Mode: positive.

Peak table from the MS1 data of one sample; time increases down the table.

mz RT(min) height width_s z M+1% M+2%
771.415 3.32 5.3e3 3 - - -
869.611 3.32 5.2e3 3 - - -
619.856 3.32 4.7e3 2 - - -
836.192 3.32 4.2e3 2 - - -
713.949 3.32 4.1e3 4 - - -
823.156 3.32 4.0e3 2 - - -
939.962 3.33 2.4e4 6 - - -
939.849 3.33 2.2e4 4 - - -
939.736 3.33 1.8e4 4 3 116 -
846.368 3.33 1.7e4 4 - - -
940.183 3.33 1.5e4 6 - - -
846.468 3.33 1.3e4 4 - - -
830.592 3.33 1.2e4 2 - - -
905.916 3.33 1.1e4 3 - - -
604.290 3.33 7.4e3 3 3 122 -
886.957 3.33 7.2e3 2 2 112 -
847.675 3.33 6.8e3 3 - - -
724.849 3.33 5.1e3 2 3 122 -
714.068 3.33 4.7e3 3 - - -
996.303 3.33 4.6e3 5 - - -
906.278 3.33 4.5e3 3 - - -
772.878 3.33 4.2e3 4 - - -
651.132 3.33 2.2e4 2 - - -
712.080 3.33 1.1e4 3 - - -
830.512 3.33 1.1e4 3 - - -
940.292 3.33 1.1e4 5 - - -
484.283 3.33 9.6e3 2 - - -
185.112 3.33 9.6e3 3 - - -
503.258 3.33 9.6e3 2 2 72 -
996.507 3.33 7.1e3 4 - - -
453.725 3.33 6.4e3 1 - - -
453.472 3.33 6.2e3 2 - - -
939.519 3.33 6.2e3 2 1 65 -
819.350 3.33 6.1e3 2 - - -
967.554 3.33 6.1e3 2 - - -
705.738 3.33 5.3e3 2 - - -
756.197 3.33 4.9e3 3 - - -
609.306 3.33 4.5e3 2 - - -
495.269 3.33 4.3e3 2 2 75 -
774.696 3.33 4.1e3 1 - - -
800.907 3.33 4.1e3 2 2 97 -
611.976 3.34 9.4e3 2 3 114 -
819.673 3.34 7.6e3 2 - - -
820.009 3.34 5.4e3 2 - - -
689.349 3.34 5.0e3 3 - - -
944.068 3.34 4.5e3 5 - - -
858.006 3.34 1.8e4 2 - - -
859.011 3.34 1.8e4 2 - - -
865.798 3.34 1.2e4 2 - - -
866.197 3.34 1.1e4 2 - - -
603.616 3.34 9.3e3 2 - - -
451.779 3.34 4.2e3 1 - - -
746.518 3.35 2.5e4 2 3 73 -
746.358 3.35 2.4e4 2 3 112 -
715.180 3.35 1.5e4 2 - - -
865.995 3.35 1.2e4 2 - - -
896.226 3.35 1.2e4 2 - - -
468.720 3.35 1.1e4 2 2 54 -
895.221 3.35 1.0e4 2 - - -
722.002 3.35 1.0e4 2 - - -
866.401 3.35 1.0e4 2 - - -
721.834 3.35 9.7e3 2 3 77 -
870.418 3.35 9.5e3 3 - - -
903.214 3.35 7.5e3 2 - - -
903.414 3.35 7.1e3 2 - - -
903.008 3.35 6.3e3 2 - - -
752.680 3.35 5.6e3 2 3 115 -
753.187 3.35 5.0e3 2 - - -
312.815 3.35 4.6e3 2 - - -
646.824 3.35 4.6e3 2 - - -
866.605 3.35 4.5e3 2 - - -
865.597 3.35 4.2e3 2 - - -
895.827 3.35 2.5e4 3 - - -
895.424 3.35 2.3e4 2 1 29 -
896.024 3.35 1.9e4 2 - - -
240.150 3.35 1.7e4 2 - - -
746.193 3.35 9.8e3 2 1 61 -
898.488 3.35 9.2e3 2 - - -
752.845 3.35 9.1e3 2 - - -
832.595 3.35 8.5e3 2 - - -
449.746 3.35 6.1e3 2 - - -
738.389 3.35 5.7e3 2 - - -
738.137 3.35 5.0e3 2 - - -
516.549 3.35 4.7e3 2 - - -
833.203 3.35 4.6e3 3 - - -
552.903 3.35 4.3e3 2 - - -
516.301 3.35 4.0e3 2 - - -
680.634 3.36 2.0e4 2 2 117 -
536.280 3.36 1.9e4 2 2 61 -
690.622 3.36 1.2e4 2 - - -
681.388 3.36 1.0e4 2 - - -
690.369 3.36 1.0e4 2 - - -
907.839 3.36 8.2e3 3 - - -
552.499 3.36 8.0e3 2 - - -
832.796 3.36 8.0e3 2 - - -
907.171 3.36 7.9e3 2 - - -
690.119 3.36 6.9e3 2 - - -
832.996 3.36 6.9e3 2 - - -
552.303 3.36 6.2e3 2 - - -
703.600 3.36 6.0e3 2 - - -
